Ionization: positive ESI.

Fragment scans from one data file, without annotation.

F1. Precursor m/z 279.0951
84.9604:100 102.1286:5 133.0866:2 134.0605:17 173.0094:2 184.0752:4

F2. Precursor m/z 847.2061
84.9604:100 89.0605:8 102.1286:5 134.0605:17 150.0561:24 171.0104:3 180.0178:13 184.0752:4 297.0776:18 307.0629:13 321.0777:14 325.0741:14 367.0849:9 469.1139:36

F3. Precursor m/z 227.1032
89.0606:51 97.9693:5 102.1283:33 123.0447:26 126.0320:35 141.0523:4 154.0249:9 168.0171:66 169.0510:100 172.0194:5 181.0250:22 199.1308:4

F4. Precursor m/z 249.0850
57.0710:10 89.0606:39 123.0447:19 126.0320:27 133.0869:11 134.0607:67 150.0563:81 151.0634:100 154.0249:7 168.0171:50 169.0510:76 171.0102:4 172.0194:4 180.0170:77

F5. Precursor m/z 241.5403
57.0710:13 89.0606:50 97.9693:5 102.1283:33 123.0447:25 126.0320:35 133.0869:15 141.0523:4 154.0249:9 168.0171:65 169.0510:99 171.0102:6 172.0194:5 180.0170:100

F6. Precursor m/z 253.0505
57.0710:2 84.9605:100 89.0606:8 102.1283:5 123.0447:4 126.0320:6 133.0869:2 168.0171:10 169.0510:16 180.0170:16

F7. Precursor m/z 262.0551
57.0710:13 89.0606:50 97.9693:5 102.1283:33 123.0447:25 126.0320:35 133.0869:15 141.0523:4 154.0249:9 168.0171:65 169.0510:99 171.0102:6 172.0194:5 180.0170:100

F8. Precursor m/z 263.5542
89.0606:50 97.9693:5 102.1283:33 123.0447:25 126.0320:35 141.0523:4 154.0249:9 168.0171:65 169.0510:99 171.0102:6 172.0194:5 173.0096:8 180.0170:100 199.1308:4

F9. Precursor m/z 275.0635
57.0710:13 89.0606:50 97.9693:5 102.1283:33 123.0447:25 126.0320:35 133.0869:15 141.0523:4 154.0249:9 166.0181:3 168.0171:65 169.0510:99 172.0194:5 180.0170:100

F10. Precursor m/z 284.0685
89.0606:50 97.9693:5 102.1283:33 123.0447:25 126.0320:35 141.0523:4 154.0249:9 168.0171:65 169.0510:99 171.0102:6 172.0194:5 173.0096:8 180.0170:100 199.1308:4

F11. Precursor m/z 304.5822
57.0710:10 89.0606:36 97.9693:3 102.1283:23 123.0447:18 126.0320:25 133.0869:10 154.0249:6 168.0171:46 169.0510:70 171.0102:4 172.0194:4 180.0170:71 297.0779:100

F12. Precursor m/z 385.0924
57.0710:10 89.0606:36 102.1283:23 123.0447:18 126.0320:25 133.0869:10 168.0171:46 169.0510:70 180.0170:71 297.0779:100 307.0631:75 321.0786:92 325.0740:96 367.0851:60

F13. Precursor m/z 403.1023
57.0710:10 89.0606:36 102.1283:23 123.0447:18 126.0320:25 133.0869:10 168.0171:46 169.0510:70 180.0170:71 297.0779:100 307.0631:75 321.0786:92 325.0740:96 367.0851:60

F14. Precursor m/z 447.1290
89.0606:36 102.1283:23 123.0447:18 126.0320:25 133.0869:10 168.0171:46 169.0510:70 180.0170:71 297.0779:100 307.0631:75 321.0786:92 325.0740:96 367.0851:60 447.1315:31

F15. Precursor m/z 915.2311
89.0606:18 123.0447:9 126.0320:13 133.0869:5 168.0171:24 169.0510:36 180.0170:36 297.0779:51 307.0631:38 321.0786:47 325.0740:49 367.0851:31 447.1315:16 469.1142:100

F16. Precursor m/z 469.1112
84.9605:100 89.0606:8 102.1283:5 126.0320:6 168.0171:10 169.0510:16 180.0170:16 297.0779:20 307.0631:17 321.0786:21 325.0740:21 367.0851:13 447.1315:7 469.1142:44

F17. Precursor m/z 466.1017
89.0606:36 102.1283:23 123.0447:18 126.0320:25 133.0869:10 168.0171:46 169.0510:70 180.0170:71 297.0779:100 307.0631:75 321.0786:92 325.0740:96 367.0851:60 447.1315:31

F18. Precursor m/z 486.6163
89.0606:18 102.1283:12 123.0447:9 126.0320:13 168.0171:24 169.0510:36 180.0170:36 297.0779:51 307.0631:38 321.0786:47 325.0740:49 367.0851:31 447.1315:16 469.1142:100

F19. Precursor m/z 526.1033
84.9605:100 89.0606:8 102.1283:5 126.0320:6 168.0171:10 169.0510:16 180.0170:16 297.0779:22 307.0631:17 321.0786:21 325.0740:21 367.0851:13 447.1315:7 469.1142:44

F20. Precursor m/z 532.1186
89.0606:18 126.0320:13 150.0563:38 151.0634:47 168.0171:24 169.0510:36 180.0170:36 297.0779:46 307.0631:38 321.0786:47 325.0740:49 367.0851:31 447.1315:16 469.1142:100

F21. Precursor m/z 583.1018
89.0606:18 102.1283:12 123.0447:9 126.0320:13 168.0171:24 169.0510:36 180.0170:36 297.0779:51 307.0631:38 321.0786:47 325.0740:49 367.0851:31 447.1315:16 469.1142:100

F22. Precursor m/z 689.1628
89.0606:18 134.0607:32 150.0563:38 151.0634:47 168.0171:24 169.0510:36 180.0170:36 297.0779:51 307.0631:38 321.0786:47 325.0740:49 367.0851:31 447.1315:16 469.1142:100

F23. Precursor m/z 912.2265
84.9605:100 89.0606:8 134.0607:14 150.0563:17 151.0634:21 168.0171:10 169.0510:16 180.0170:16 297.0779:22 307.0631:17 321.0786:21 325.0740:21 367.0851:13 469.1142:44

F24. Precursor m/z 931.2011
84.9605:100 89.0606:8 102.1283:5 126.0320:6 168.0171:10 169.0510:16 180.0170:16 297.0779:22 307.0631:17 321.0786:21 325.0740:21 367.0851:13 447.1315:7 469.1142:44

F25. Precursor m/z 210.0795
57.0711:8 89.0606:54 102.1286:30 123.0447:22 126.0321:27 133.0874:13 141.0524:4 154.0250:10 168.0173:56 169.0510:83 172.0197:3 180.0170:100

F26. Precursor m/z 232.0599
84.9604:100 89.0605:9 102.1285:5 123.0448:4 126.0318:4 168.0170:9 169.0510:12 180.0169:14 184.0745:3

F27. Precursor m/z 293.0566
57.0711:8 89.0606:51 102.1286:28 123.0447:21 126.0321:26 133.0874:12 141.0524:3 150.0562:78 151.0636:100 154.0250:10 168.0173:53 169.0510:79 180.0170:95 283.2635:4

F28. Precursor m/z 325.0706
84.9604:100 89.0606:9 102.1286:5 123.0447:4 126.0321:5 134.0609:11 151.0636:18 168.0173:9 169.0510:14 180.0170:17 297.0779:18 307.0627:14 321.0778:16 325.0742:15

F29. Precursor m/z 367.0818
84.9604:100 89.0606:9 102.1286:5 123.0447:4 126.0321:5 133.0874:2 168.0173:9 169.0510:14 180.0170:17 297.0779:18 307.0627:14 321.0778:16 325.0742:15 367.0853:11

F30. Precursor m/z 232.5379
84.9604:100 89.0605:9 102.1285:5 123.0448:4 126.0318:4 168.0170:9 169.0510:12 180.0169:10 184.0745:3

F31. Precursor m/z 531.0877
84.9604:100 89.0605:8 102.1285:5 123.0447:3 126.0315:4 168.0165:8 169.0511:10 180.0169:12 297.0772:12 307.0629:10 321.0785:11 325.0742:11 367.0856:7 469.1143:23

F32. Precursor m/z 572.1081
84.9604:100 89.0605:9 134.0607:8 150.0562:13 151.0637:15 168.0170:9 169.0510:12 180.0169:14 297.0781:16 307.0628:12 321.0780:14 325.0741:14 367.0854:9 469.1146:27

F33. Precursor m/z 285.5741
84.9604:100 89.0603:7 102.1286:5 133.0867:2 151.0635:10 169.0513:9 180.0166:7 184.0748:4

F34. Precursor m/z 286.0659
84.9604:100 89.0603:7 102.1286:5 184.0748:4

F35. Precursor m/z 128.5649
102.1288:100

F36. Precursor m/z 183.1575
102.1285:100

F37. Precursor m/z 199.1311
199.1312:100

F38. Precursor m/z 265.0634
84.9604:100 89.0602:8 102.1285:4

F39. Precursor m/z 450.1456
84.9604:100 89.0602:7 102.1288:4

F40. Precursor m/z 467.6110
84.9604:100 89.0602:7 102.1288:4 169.0513:6 184.0745:4

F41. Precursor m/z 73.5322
57.0714:100

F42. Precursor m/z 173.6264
57.0710:3 70.0658:11 84.0451:3 84.9604:100 89.0603:5 102.1286:2 129.1033:3 155.9021:16

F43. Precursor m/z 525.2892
84.9605:100 89.0602:7 102.1285:5 184.0745:4

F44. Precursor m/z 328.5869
84.9604:100 89.0605:6 184.0748:5

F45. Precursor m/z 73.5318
58.0666:100

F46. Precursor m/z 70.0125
58.0665:100

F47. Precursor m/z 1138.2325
295.0621:15 313.0729:30 323.0576:6 337.0734:7 341.0694:13 355.0854:7 365.0680:7 383.0766:19 401.0885:61 427.1037:21 445.1158:100 467.0986:16 889.2263:7 911.2114:9

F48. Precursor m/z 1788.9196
295.0621:15 313.0729:30 323.0576:6 337.0734:7 341.0694:13 355.0854:7 365.0680:7 383.0766:19 401.0885:61 427.1037:21 445.1158:100 467.0986:16 889.2263:7 911.2114:9

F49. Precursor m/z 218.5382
57.0713:6 89.0605:11 165.0710:11 175.0397:37 176.0548:3 180.0173:25 203.0352:100 204.0392:9

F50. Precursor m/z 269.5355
57.0709:10 89.0606:13 102.1284:10 165.0712:5 175.0402:31 180.0173:30 203.0354:100 204.0390:9 219.0307:7 239.0695:5 245.0457:30 253.0529:7 257.0494:13 267.0656:66

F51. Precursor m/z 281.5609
57.0709:10 89.0606:13 165.0712:5 175.0402:31 180.0173:30 203.0354:100 204.0390:9 219.0307:7 239.0695:5 245.0457:30 257.0494:13 267.0656:78 271.0604:20 279.0668:21

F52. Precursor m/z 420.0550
203.0352:7 267.0658:5 295.0621:24 309.0771:4 313.0729:49 319.0625:6 323.0576:10 337.0734:11 341.0694:22 355.0854:11 357.0976:6 365.0680:11 383.0766:31 401.0885:100

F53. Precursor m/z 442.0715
203.0351:8 295.0620:28 313.0729:56 319.0625:7 323.0579:12 337.0733:13 341.0693:26 355.0855:13 357.0986:6 365.0681:12 383.0766:32 401.0885:100 423.0708:12 427.1037:36

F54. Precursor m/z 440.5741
203.0352:7 295.0621:24 313.0729:49 319.0625:6 323.0576:10 337.0734:11 341.0694:22 355.0854:11 357.0976:6 365.0680:11 383.0766:31 401.0885:100 423.0709:10 427.1037:35

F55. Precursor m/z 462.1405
84.9604:5 203.0352:4 295.0621:15 313.0729:30 323.0576:6 337.0734:7 341.0694:13 355.0854:7 365.0680:7 383.0766:19 401.0885:61 423.0709:6 427.1037:21 445.1158:100

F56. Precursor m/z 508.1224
203.0352:4 295.0621:15 313.0729:30 323.0576:6 337.0734:7 341.0694:13 355.0854:7 365.0680:7 383.0766:19 401.0885:61 423.0709:6 427.1037:21 445.1158:100 467.0986:16

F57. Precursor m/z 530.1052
203.0350:11 295.0619:48 313.0729:95 319.0625:11 323.0574:21 337.0735:23 341.0695:43 355.0858:23 357.0990:10 365.0687:17 383.0767:37 401.0884:100 423.0710:28 467.0985:54

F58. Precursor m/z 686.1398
203.0352:4 295.0621:15 313.0729:30 323.0576:6 337.0734:7 341.0694:13 355.0854:7 365.0680:7 383.0766:19 401.0885:61 423.0709:6 427.1037:21 445.1158:100 467.0986:16

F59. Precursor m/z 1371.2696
295.0620:17 313.0729:35 323.0579:7 337.0733:8 341.0693:16 355.0855:8 365.0681:8 383.0766:20 401.0885:62 423.0708:8 427.1037:22 445.1159:100 467.0988:20 911.2112:11

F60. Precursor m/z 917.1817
295.0621:15 313.0729:30 323.0576:6 337.0734:7 341.0694:13 355.0854:7 365.0680:7 383.0766:19 401.0885:61 427.1037:21 445.1158:100 467.0986:16 889.2263:7 911.2114:9
